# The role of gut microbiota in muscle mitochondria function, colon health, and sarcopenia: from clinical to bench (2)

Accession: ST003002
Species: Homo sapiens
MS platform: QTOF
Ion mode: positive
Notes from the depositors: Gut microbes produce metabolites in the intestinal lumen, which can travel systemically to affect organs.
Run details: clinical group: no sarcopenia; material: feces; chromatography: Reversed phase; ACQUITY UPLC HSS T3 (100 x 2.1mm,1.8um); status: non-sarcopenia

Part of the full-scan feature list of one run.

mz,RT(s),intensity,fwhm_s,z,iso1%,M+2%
335.3,567,9.6e2,2,-,-,-
94.0,568,3.6e2,55,-,-,-
205.1,568,7.3e2,79,-,-,-
439.4,568,3.8e2,3,-,-,-
229.1,569,3.6e2,21,-,-,-
80.9,569,3.5e2,9,-,-,-
181.0,570,5.1e2,20,-,-,-
425.3,570,3.3e2,4,-,-,-
575.4,570,2.9e2,4,-,-,-
501.4,571,5.4e2,10,-,-,-
443.4,571,5.3e2,9,-,-,-
207.2,571,2.9e2,5,-,-,-
89.1,571,2.9e2,8,-,-,-
491.4,571,2.6e2,2,-,-,-
595.5,572,6.5e2,3,-,-,-
573.5,572,4.9e2,3,-,-,-
358.2,573,4.7e2,2,-,-,-
338.3,573,1.7e3,7,-,-,-
108.0,573,5.6e2,25,-,-,-
422.3,573,3.8e2,4,-,-,-
81.0,574,2.9e2,10,-,-,-
330.3,574,1.0e3,4,-,-,-
301.1,574,7.4e2,5,-,-,-
445.3,574,5.3e2,28,-,-,-
250.2,575,7.5e2,4,-,-,-
339.3,575,3.1e2,5,-,-,-
597.3,575,8.0e2,4,1,48,-
149.0,575,7.7e2,5,-,-,-
279.2,575,6.2e2,11,-,-,-
99.0,577,1.4e3,6,-,-,-
499.4,577,6.2e2,4,-,-,-
309.2,577,4.7e2,3,-,-,-
314.3,577,3.1e2,2,-,-,-
363.2,578,5.0e2,2,-,-,-
277.2,578,3.4e2,3,-,-,-
536.2,578,4.8e2,40,-,-,-
252.2,579,7.5e2,3,-,-,-
353.3,581,5.6e2,3,-,-,-
281.2,581,3.0e2,9,-,-,-
159.0,581,4.1e2,19,-,-,-
455.3,582,4.8e2,2,-,-,-
507.4,582,4.1e2,19,-,-,-
459.3,582,3.3e2,4,-,-,-
517.3,582,5.2e2,19,-,-,-
479.3,582,4.4e2,16,-,-,-
505.3,583,2.4e3,7,-,-,-
533.4,583,6.9e2,5,-,-,-
371.3,583,6.6e2,3,-,-,-
477.3,583,5.2e2,16,-,-,-
491.4,583,3.7e2,2,-,-,-
531.4,583,2.0e3,7,-,-,-
558.4,583,4.0e2,8,-,-,-
551.4,584,4.8e2,11,-,-,-
979.6,584,5.5e2,2,-,-,-
951.5,584,3.1e2,2,-,-,-
487.4,585,7.0e2,5,-,-,-
695.4,585,3.2e2,2,-,-,-
443.4,585,2.9e2,5,-,-,-
399.3,585,2.1e3,2,1,24,-
341.3,585,4.5e2,3,-,-,-
456.3,585,3.5e2,2,-,-,-
534.4,585,3.5e2,2,-,-,-
491.4,585,3.3e2,3,-,-,-
506.4,586,6.4e2,8,-,-,-
562.4,586,5.3e2,3,-,-,-
366.3,586,4.5e2,3,-,-,-
603.4,586,3.9e2,7,-,-,-
521.3,586,3.7e2,4,-,-,-
519.3,586,2.6e2,3,-,-,-
701.4,586,2.1e3,3,1,38,-
593.4,586,1.4e3,3,1,34,-
529.3,586,1.3e3,8,1,31,-
549.4,586,6.2e2,9,-,-,-
555.4,586,5.8e2,18,-,-,-
571.4,586,4.7e2,2,-,-,-
547.4,586,4.5e2,15,-,-,-
659.4,586,4.1e2,4,-,-,-
527.3,586,4.0e2,14,-,-,-
573.4,586,3.8e2,16,-,-,-
453.3,586,3.2e2,3,-,-,-
557.4,587,1.2e3,11,-,-,-
364.3,587,8.2e2,9,-,-,-
575.4,587,6.3e2,11,1,36,-
459.3,587,4.8e2,24,-,-,-
513.4,587,4.0e2,6,-,-,-
545.3,587,3.0e2,2,-,-,-
577.4,587,6.6e2,17,-,-,-
481.3,587,4.8e2,7,-,-,-
431.3,587,2.6e2,3,-,-,-
537.2,587,2.4e2,2,-,-,-
487.3,588,9.2e2,5,1,24,-
279.2,588,4.6e2,18,-,-,-
353.3,588,3.8e2,2,-,-,-
579.4,588,3.0e2,2,-,-,-
463.3,588,5.1e2,48,-,-,-
344.2,588,4.8e2,5,-,-,-
517.4,588,3.7e2,7,-,-,-
455.3,588,2.6e2,4,-,-,-
99.0,589,6.6e2,16,-,-,-
432.2,589,4.1e2,2,-,-,-
634.4,589,3.5e2,3,-,-,-
81.1,589,2.9e2,6,-,-,-
445.3,589,3.4e2,5,-,-,-
489.4,590,3.2e2,4,-,-,-
405.3,590,8.1e2,6,-,-,-
639.4,591,5.4e2,3,-,-,-
595.3,591,4.8e2,23,-,-,-
297.2,591,4.4e2,18,-,-,-
277.2,591,2.8e2,5,-,-,-
345.2,591,1.0e3,4,-,-,-
265.3,591,4.1e2,3,-,-,-
465.4,591,3.9e2,8,-,-,-
590.4,591,3.4e2,2,-,-,-
419.3,591,3.3e2,4,-,-,-
428.3,591,3.1e2,6,-,-,-
461.3,592,3.3e2,21,-,-,-
519.4,592,3.0e2,2,-,-,-
553.3,592,6.4e2,3,-,-,-
481.3,592,4.5e2,9,-,-,-
433.3,592,3.8e2,9,-,-,-
402.0,592,3.6e2,3,-,-,-
459.3,592,3.4e2,5,-,-,-
130.2,592,3.0e2,11,-,-,-
223.2,593,4.9e2,19,-,-,-
295.2,593,3.2e2,7,-,-,-
349.3,593,1.3e3,8,-,-,-
493.4,593,3.4e2,6,-,-,-
344.3,593,3.3e2,4,-,-,-
533.4,595,8.9e2,10,1,35,-
417.3,595,7.1e2,4,-,-,-
499.4,595,3.1e2,5,-,-,-
457.3,595,1.7e3,4,1,25,-
501.4,595,6.6e2,5,-,-,-
483.3,595,5.8e2,16,-,-,-
537.2,595,3.5e2,10,-,-,-
701.4,596,1.8e3,3,1,44,-
559.4,596,9.0e2,7,-,-,-
324.3,596,6.5e2,3,-,-,-
454.4,596,4.8e2,9,-,-,-
311.3,596,4.3e2,3,-,-,-
513.4,596,4.2e2,12,-,-,-
511.3,596,5.3e2,9,-,-,-
570.4,596,2.5e2,4,-,-,-
623.3,597,3.6e2,2,-,-,-
696.4,597,4.0e2,2,-,-,-
509.4,597,3.4e2,11,-,-,-
591.4,598,3.8e2,3,-,-,-
553.3,598,9.1e2,3,1,47,-
205.1,598,6.8e2,41,-,-,-
569.3,598,5.8e2,3,-,-,-
463.3,598,4.9e2,12,-,-,-
305.2,598,3.6e2,22,-,-,-
482.4,598,3.2e2,4,-,-,-
80.9,598,2.7e2,3,-,-,-
185.1,599,1.9e3,38,-,-,-
491.4,599,4.3e2,21,-,-,-
310.3,599,3.8e2,4,-,-,-
319.2,599,3.8e2,14,-,-,-
427.2,599,1.4e3,3,1,25,-
108.0,599,4.7e2,68,-,-,-
159.0,599,3.0e2,4,-,-,-
293.2,599,2.3e2,3,-,-,-
87.0,600,1.3e3,18,-,-,-
390.3,600,6.1e2,3,-,-,-
105.0,600,4.1e2,4,-,-,-
295.2,600,2.9e2,4,-,-,-
688.5,600,5.1e2,8,-,-,-
344.3,602,6.6e2,5,-,-,-
437.3,602,5.8e2,3,-,-,-
371.3,602,5.3e2,2,-,-,-
369.3,602,4.8e2,2,-,-,-
391.3,602,3.2e2,3,-,-,-
644.5,603,7.8e2,8,-,-,-
370.2,603,6.7e2,3,-,-,-
701.4,603,3.2e2,2,-,-,-
81.0,603,2.3e2,4,-,-,-
600.5,603,1.2e3,7,-,-,-
441.3,604,8.9e2,4,-,-,-
419.3,604,8.4e2,3,-,-,-
605.4,604,3.1e2,7,-,-,-
744.4,604,3.0e2,3,-,-,-
601.5,605,4.1e2,7,-,-,-
281.2,605,1.6e3,3,-,-,-
299.3,605,1.5e3,3,-,-,-
343.2,606,1.1e3,4,-,-,-
746.5,606,8.7e2,3,-,-,-
743.4,606,6.1e2,5,-,-,-
363.3,606,4.7e2,2,-,-,-
641.5,606,4.0e2,2,-,-,-
556.4,606,1.6e3,7,1,31,-
407.4,606,5.0e2,3,-,-,-
513.4,606,4.6e2,4,-,-,-
461.3,606,3.2e2,5,-,-,-
483.3,606,2.5e2,4,-,-,-
561.4,607,5.1e2,7,-,-,-
702.5,607,2.1e3,3,1,34,-
382.2,607,8.6e2,3,-,-,-
517.4,607,7.3e2,6,-,-,-
707.5,607,6.1e2,4,-,-,-
406.2,607,5.3e2,2,-,-,-
732.5,607,4.2e2,3,-,-,-
512.4,608,1.9e3,6,-,-,-
485.3,608,1.5e3,11,1,27,-
466.4,608,5.4e2,3,-,-,-
445.3,608,1.4e3,10,-,-,-
663.4,608,1.3e3,4,1,41,-
344.3,608,3.0e2,2,-,-,-
283.2,609,3.7e2,4,-,-,-
619.4,610,2.4e3,4,1,32,-
468.4,610,2.0e3,7,-,-,-
473.3,610,9.5e2,7,-,-,-
446.3,610,4.5e2,11,-,-,-
688.5,610,4.1e2,2,-,-,-
425.4,610,3.4e2,7,-,-,-
105.0,610,3.3e2,13,-,-,-
575.4,611,2.3e3,3,1,27,-
239.1,611,3.3e2,2,-,-,-
89.1,611,2.7e2,5,-,-,-
424.4,611,1.5e3,8,1,29,-
429.3,612,1.3e3,7,-,-,-
526.4,612,1.5e3,4,1,30,-
743.4,612,9.4e2,3,1,50,-
469.3,612,7.7e2,3,-,-,-
385.3,612,7.3e2,9,-,-,-
461.3,612,4.8e2,4,-,-,-
487.3,612,2.8e2,4,-,-,-
738.5,613,1.5e3,3,1,32,-
380.3,613,9.2e2,7,-,-,-
195.1,613,3.1e2,4,-,-,-
501.4,613,1.1e3,3,1,30,-
443.4,613,7.6e2,5,-,-,-
618.4,613,6.6e2,3,-,-,-
461.4,614,5.7e2,3,-,-,-
637.4,614,4.5e2,3,-,-,-
151.1,614,3.2e2,4,-,-,-
341.3,614,3.1e2,4,-,-,-
570.5,614,2.8e2,2,-,-,-
264.2,615,7.6e2,3,-,-,-
401.3,615,4.6e2,10,-,-,-
283.3,615,4.3e2,14,-,-,-
574.3,616,1.2e3,4,-,-,-
433.3,616,5.2e2,4,-,-,-
491.4,616,3.0e2,4,-,-,-
579.3,616,4.7e2,3,-,-,-
532.4,616,3.6e2,5,-,-,-
595.3,616,2.6e2,21,-,-,-
457.4,617,8.5e2,2,-,-,-
501.4,617,5.5e2,4,-,-,-
323.3,617,3.8e2,2,-,-,-
519.4,618,5.9e2,5,-,-,-
557.4,618,4.6e2,27,-,-,-
457.4,619,2.2e3,3,1,30,-
372.3,619,1.3e3,4,1,27,-
394.3,619,5.4e2,4,-,-,-
738.5,619,5.3e2,2,-,-,-
159.0,619,3.6e2,12,-,-,-
743.4,619,1.2e3,3,1,40,-
163.1,619,4.7e2,39,-,-,-
471.3,620,4.5e2,2,-,-,-
336.3,620,3.1e2,4,-,-,-
280.3,621,2.5e3,3,-,-,-
431.4,621,7.2e2,3,-,-,-
441.3,621,2.4e3,4,1,25,-
436.3,621,1.4e3,3,1,31,-
471.3,621,4.1e2,5,-,-,-
701.4,622,5.7e2,5,1,45,-
341.3,622,4.1e2,4,-,-,-
130.2,623,4.2e2,70,-,-,-
419.3,623,3.0e2,3,-,-,-
386.3,623,2.9e2,2,-,-,-
403.3,624,2.1e3,3,-,-,-
300.3,624,1.2e3,3,-,-,-
442.3,624,9.7e2,5,-,-,-
426.3,624,6.1e2,3,-,-,-
632.5,624,4.1e2,2,-,-,-
732.5,625,3.4e2,2,-,-,-
637.4,625,5.0e2,2,-,-,-
421.4,625,4.8e2,2,-,-,-
511.3,625,2.9e2,6,-,-,-
531.4,627,1.3e3,8,1,36,-
539.3,627,1.1e3,4,-,-,-
394.3,627,5.3e2,5,-,-,-
509.4,627,3.4e2,6,-,-,-
519.4,627,3.3e2,7,-,-,-
321.3,627,1.1e3,4,-,-,-
491.4,627,4.1e2,19,-,-,-
461.3,627,2.5e2,11,-,-,-
529.3,628,3.0e2,5,-,-,-
372.3,628,1.5e3,5,1,26,-
538.3,628,5.0e2,7,-,-,-
312.3,628,3.6e2,2,-,-,-
550.3,629,1.4e3,3,1,47,-
537.2,629,1.3e3,4,1,27,-
533.4,629,8.8e2,14,-,-,-
511.4,629,3.1e2,4,-,-,-
297.2,630,3.9e2,16,-,-,-
501.4,630,3.2e2,9,-,-,-
438.4,630,2.6e2,3,-,-,-
459.3,630,5.7e2,7,-,-,-
507.4,630,5.3e2,12,-,-,-
455.4,630,3.5e2,5,-,-,-
441.3,630,3.2e2,11,-,-,-
437.3,630,3.0e2,3,-,-,-
533.4,631,1.3e3,4,1,35,-
463.3,631,7.1e2,13,-,-,-
372.3,631,7.1e2,2,-,-,-
358.3,631,4.9e2,3,-,-,-
503.4,631,4.8e2,5,-,-,-
579.3,631,3.8e2,3,-,-,-
295.2,631,3.5e2,4,-,-,-
519.4,631,3.4e2,9,-,-,-
493.4,631,4.8e2,16,-,-,-
513.4,631,4.4e2,36,-,-,-
279.2,631,4.0e2,33,-,-,-
223.2,631,3.9e2,14,-,-,-
525.4,631,3.4e2,2,-,-,-
489.4,631,3.2e2,5,-,-,-
381.3,632,1.2e3,9,1,27,-
702.5,632,8.6e2,9,-,-,-
693.4,632,4.4e2,2,-,-,-
571.4,632,4.1e2,5,-,-,-
486.3,632,3.3e2,7,-,-,-
567.3,632,2.6e2,2,-,-,-
746.6,632,3.9e2,16,-,-,-
480.4,633,2.2e3,4,1,29,-
357.3,633,1.1e3,3,-,-,-
529.9,633,5.1e2,53,-,-,-
159.0,633,3.1e2,5,-,-,-
680.5,634,6.0e2,3,-,-,-
703.5,634,3.5e2,8,-,-,-
277.2,634,2.8e2,5,-,-,-
405.3,635,1.4e3,3,-,-,-
561.4,635,5.9e2,16,-,-,-
521.4,635,5.6e2,8,-,-,-
429.3,635,3.8e2,8,-,-,-
445.4,635,2.7e2,11,-,-,-
403.2,635,8.8e2,4,-,-,-
615.5,635,7.2e2,3,-,-,-
94.0,637,4.2e2,52,-,-,-
367.3,637,3.2e2,2,-,-,-
637.4,637,9.3e2,3,-,-,-
352.3,637,6.7e2,4,-,-,-
663.5,637,5.2e2,9,-,-,-
455.4,637,4.8e2,3,-,-,-
459.3,637,4.5e2,18,-,-,-
465.4,637,3.1e2,8,-,-,-
515.4,637,3.0e2,5,-,-,-
658.5,638,1.6e3,9,1,37,-
309.2,638,3.6e2,8,-,-,-
743.4,638,3.5e2,5,-,-,-
575.4,638,7.9e2,9,-,-,-
618.4,639,8.3e2,4,-,-,-
619.4,639,8.3e2,8,-,-,-
780.5,639,4.9e2,3,-,-,-
538.3,640,5.9e2,3,-,-,-
326.3,640,5.8e2,5,-,-,-
597.3,641,7.6e2,4,-,-,-
239.1,642,5.2e2,14,-,-,-
159.0,642,3.2e2,4,-,-,-
483.4,643,1.1e3,9,-,-,-
560.4,643,4.9e2,14,-,-,-
151.1,644,4.8e2,9,-,-,-
532.4,644,3.4e2,9,-,-,-
487.4,644,2.0e3,8,1,25,-
89.1,644,3.9e2,8,-,-,-
350.3,645,5.7e2,10,-,-,-
537.2,645,4.5e2,49,-,-,-
283.2,645,4.3e2,6,-,-,-
741.4,645,3.9e2,5,-,-,-
536.2,646,7.7e2,50,-,-,-
637.4,646,6.3e2,3,-,-,-
455.4,646,3.7e2,2,-,-,-
399.3,646,1.4e3,10,-,-,-
461.4,646,6.1e2,4,-,-,-
195.1,647,5.2e2,10,-,-,-
367.3,647,6.1e2,4,-,-,-
394.4,648,2.1e3,9,1,24,-
355.3,648,6.2e2,8,-,-,-
377.3,648,5.2e2,11,-,-,-
400.3,648,3.7e2,6,-,-,-
431.4,648,5.4e2,3,-,-,-
445.4,648,3.6e2,4,-,-,-
409.4,649,1.4e3,3,-,-,-
417.3,649,9.4e2,3,-,-,-
513.4,650,3.5e2,4,-,-,-
538.4,651,1.9e3,10,-,-,-
301.3,651,1.6e3,3,1,19,-
674.5,651,1.2e3,3,1,38,-
679.4,651,8.4e2,3,1,38,-
455.3,651,4.6e2,2,-,-,-
491.4,651,3.4e2,5,-,-,-
521.4,651,4.2e2,3,-,-,-
551.3,651,4.1e2,2,-,-,-
419.4,652,5.6e2,2,-,-,-
397.4,652,1.6e3,3,-,-,-
685.4,652,6.4e2,3,-,-,-
455.4,652,4.0e2,2,-,-,-
599.4,653,4.7e2,3,1,54,-
529.9,653,2.9e2,5,-,-,-
398.3,655,7.7e2,3,-,-,-
